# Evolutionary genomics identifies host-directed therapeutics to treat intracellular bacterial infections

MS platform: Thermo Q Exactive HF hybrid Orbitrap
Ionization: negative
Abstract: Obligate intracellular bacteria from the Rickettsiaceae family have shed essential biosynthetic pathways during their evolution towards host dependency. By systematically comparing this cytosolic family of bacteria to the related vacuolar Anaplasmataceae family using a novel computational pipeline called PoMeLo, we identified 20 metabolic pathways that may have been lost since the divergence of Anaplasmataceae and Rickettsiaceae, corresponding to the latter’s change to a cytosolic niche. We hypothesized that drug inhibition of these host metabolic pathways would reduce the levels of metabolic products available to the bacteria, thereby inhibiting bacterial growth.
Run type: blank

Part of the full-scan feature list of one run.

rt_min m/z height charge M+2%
2.20 301.7939 8.2e4 - -
2.20 363.2213 9.4e4 - -
2.30 301.7893 7.6e4 - -
2.36 301.7920 8.0e4 - -
2.39 366.9936 9.7e4 - -
2.40 355.2855 9.6e4 - -
2.43 301.7886 7.6e4 - -
2.45 301.7943 6.7e4 - -
2.47 284.9906 6.7e4 - -
2.47 624.2058 1.1e5 - -
2.51 299.0062 7.6e4 - -
2.51 434.2583 1.9e5 1 -
2.59 433.3337 1.1e5 1 -
2.62 677.5369 7.0e4 - -
2.62 463.0128 6.5e4 - -
2.63 667.5523 6.5e4 - -
2.67 345.0158 6.8e4 - -
2.68 301.7897 8.6e4 - -
2.68 341.2698 1.3e5 - -
2.71 662.1522 8.0e4 - -
2.72 381.0094 7.8e4 - -
2.77 455.0140 6.6e4 - -
2.81 381.3376 2.5e5 1 -
2.81 637.5053 8.3e4 - -
2.83 698.2877 2.6e5 1 -
2.83 387.0265 1.1e5 - -
2.83 338.2396 7.5e4 - -
2.84 405.2233 1.7e5 - -
2.84 495.2256 9.8e4 - -
2.84 398.2913 8.9e4 - -
2.84 396.9713 7.5e4 - -
2.84 634.5067 7.0e4 - -
2.84 287.9944 6.5e4 - -
2.84 323.2204 1.5e5 - -
2.84 455.3745 1.1e5 - -
2.84 501.2431 1.1e5 - -
2.84 678.2979 1.0e5 - -
2.84 587.5087 2.1e5 1 -
2.84 402.2944 8.8e4 - -
2.84 305.0232 8.6e4 - -
2.84 328.9843 6.9e4 - -
2.84 431.1939 6.8e4 - -
2.85 419.2394 2.2e5 1 -
2.85 487.2267 7.9e4 - -
2.85 351.2210 7.1e4 - -
2.85 667.5526 6.5e4 - -
2.85 246.9811 9.3e4 - -
2.85 367.3582 7.6e4 - -
2.85 338.1976 7.1e4 - -
2.85 413.2219 7.1e4 - -
2.85 638.2214 1.5e5 - -
2.85 448.9969 8.4e4 - -
2.85 244.0646 6.8e4 - -
2.86 928.0910 1.3e5 - -
2.86 301.7957 9.8e4 - -
2.87 339.2329 2.0e5 1 -
2.88 703.5531 6.6e4 - -
2.90 654.5414 9.7e4 - -
2.90 718.4190 7.8e4 - -
2.90 307.0777 6.6e4 - -
2.90 634.5066 7.1e4 - -
2.91 262.0209 7.7e4 - -
2.96 395.3530 8.9e4 - -
2.97 662.5381 7.6e4 - -
2.97 375.1793 7.1e4 - -
2.97 484.3059 2.0e5 1 -
2.97 433.2550 6.8e4 - -
2.97 705.5676 6.6e4 - -
2.97 503.1305 7.8e4 - -
2.98 390.2946 7.5e4 - -
2.99 625.2042 1.1e5 - -
2.99 562.2087 1.9e5 1 -
2.99 420.3231 6.7e4 - -
3.00 308.2677 7.2e4 - -
3.00 423.2758 9.7e4 - -
3.01 288.2926 1.1e5 - -
3.01 266.1513 1.0e5 - -
3.01 680.5559 7.3e4 - -
3.01 301.7881 1.9e5 - -
3.02 363.2518 2.9e5 1 -
3.02 613.5241 2.4e5 1 -
3.02 703.5528 8.7e4 - -
3.03 942.1064 2.5e5 - -
3.03 431.2391 1.2e5 - -
3.03 939.1315 7.8e4 - -
3.03 634.5057 7.6e4 - -
3.03 513.2423 6.9e4 - -
3.03 925.1151 6.6e4 - -
3.03 408.3349 2.1e5 - -
3.03 349.2361 1.1e5 - -
3.03 377.2366 9.8e4 - -
3.03 501.1351 7.7e4 - -
3.03 329.2487 7.2e4 - -
3.04 369.3010 2.4e5 1 -
3.04 353.3062 7.5e4 - -
3.04 404.3100 7.2e4 - -
3.04 398.3057 1.6e5 - -
3.04 667.5525 7.9e4 - -
3.04 377.2587 8.7e4 - -
3.04 634.3457 6.9e4 - -
3.05 244.0646 9.3e4 - -
3.05 299.0063 6.9e4 - -
3.05 383.3169 7.2e4 - -
3.05 434.2949 9.2e4 - -
3.06 398.2912 7.4e4 - -
3.06 333.2802 7.9e4 - -
3.07 239.0595 1.0e5 - -
3.07 396.2594 9.7e4 - -
3.07 420.3234 8.8e4 - -
3.07 501.1348 7.5e4 - -
3.07 652.5259 7.4e4 - -
3.07 337.3114 1.1e5 - -
3.07 276.9916 7.5e4 - -
3.08 223.0280 1.2e5 - -
3.08 451.3798 1.0e5 - -
3.08 379.2687 1.2e5 - -
3.08 310.2027 7.0e4 - -
3.09 499.3647 1.0e5 - -
3.09 255.2409 8.4e4 - -
3.09 407.1876 6.5e4 - -
3.09 355.2855 1.2e5 - -
3.09 470.2681 6.5e4 - -
3.09 326.1876 1.7e5 - -
3.09 298.2469 8.7e4 - -
3.09 691.5513 8.7e4 - -
3.09 307.0776 7.3e4 - -
3.09 234.9756 7.0e4 - -
3.10 295.2642 1.0e5 - -
3.10 636.5219 8.4e4 - -
3.10 440.9982 7.7e4 - -
3.10 337.2055 1.1e5 - -
3.10 381.0091 6.9e4 - -
3.11 768.2764 9.6e4 - -
3.11 652.2372 2.9e5 1 -
3.11 289.0871 1.2e5 - -
3.11 715.2330 1.1e5 - -
3.11 299.2591 1.1e5 - -
3.12 390.2946 8.5e4 - -
3.13 276.9919 6.9e4 - -
3.13 338.1974 6.6e4 - -
3.14 270.2521 1.5e5 - -
3.14 413.2910 9.5e4 - -
3.14 397.2265 7.4e4 - -
3.15 301.7889 2.3e5 - -
3.15 394.2870 1.0e5 - -
3.15 637.5051 1.0e5 - -
3.16 301.7947 1.8e5 - -
3.16 375.2753 1.6e5 - -
3.16 283.2570 1.2e5 - -
3.16 953.1477 1.6e5 - -
3.16 305.0231 8.9e4 - -
3.16 652.5256 8.4e4 - -
3.16 939.1320 8.0e4 - -
3.17 448.3105 1.6e5 - -
3.18 250.1448 2.6e5 - -
3.18 473.3064 2.5e5 - -
3.18 405.2678 1.1e5 - -
3.18 634.5063 1.0e5 - -
3.19 337.3113 8.9e4 - -
3.19 498.3079 6.6e4 - -
3.20 267.1967 1.1e5 - -
3.20 411.3481 1.1e5 - -
3.20 255.2409 9.4e4 - -
3.20 446.2638 8.3e4 - -
3.20 242.1760 2.3e5 - -
3.20 409.2448 1.8e5 - -
3.20 312.1722 1.4e5 - -
3.20 271.2279 9.8e4 - -
3.20 407.1876 8.8e4 - -
3.21 512.2869 2.1e5 - -
3.21 455.0142 7.7e4 - -
3.21 298.2469 7.4e4 - -
3.21 310.2834 6.7e4 - -
3.21 375.1792 6.4e4 - -
3.21 652.5243 1.1e5 - -
3.21 281.1392 6.9e4 - -
3.21 393.2847 2.7e5 - -
3.21 667.5521 1.1e5 - -
3.21 768.2773 9.5e4 - -
3.21 400.3069 6.9e4 - -
3.22 301.7908 2.4e5 - -
3.22 634.2968 2.4e5 - -
3.22 374.2733 2.1e5 - -
3.22 703.5529 1.2e5 - -
3.22 307.0776 8.0e4 - -
3.23 337.2362 1.9e5 - -
3.23 662.5378 1.3e5 - -
3.23 289.0871 9.9e4 - -
3.23 340.2028 9.3e4 - -
3.23 377.2587 8.9e4 - -
3.23 393.1720 8.6e4 - -
3.23 561.3041 1.5e5 - -
3.23 398.2912 1.1e5 - -
3.24 558.3295 1.1e5 - -
3.24 333.2802 7.8e4 - -
3.25 421.2991 8.7e4 - -
3.25 588.5117 1.1e5 - -
3.25 379.2527 9.8e4 - -
3.26 379.2687 1.4e5 - -
3.26 586.3274 1.1e5 - -
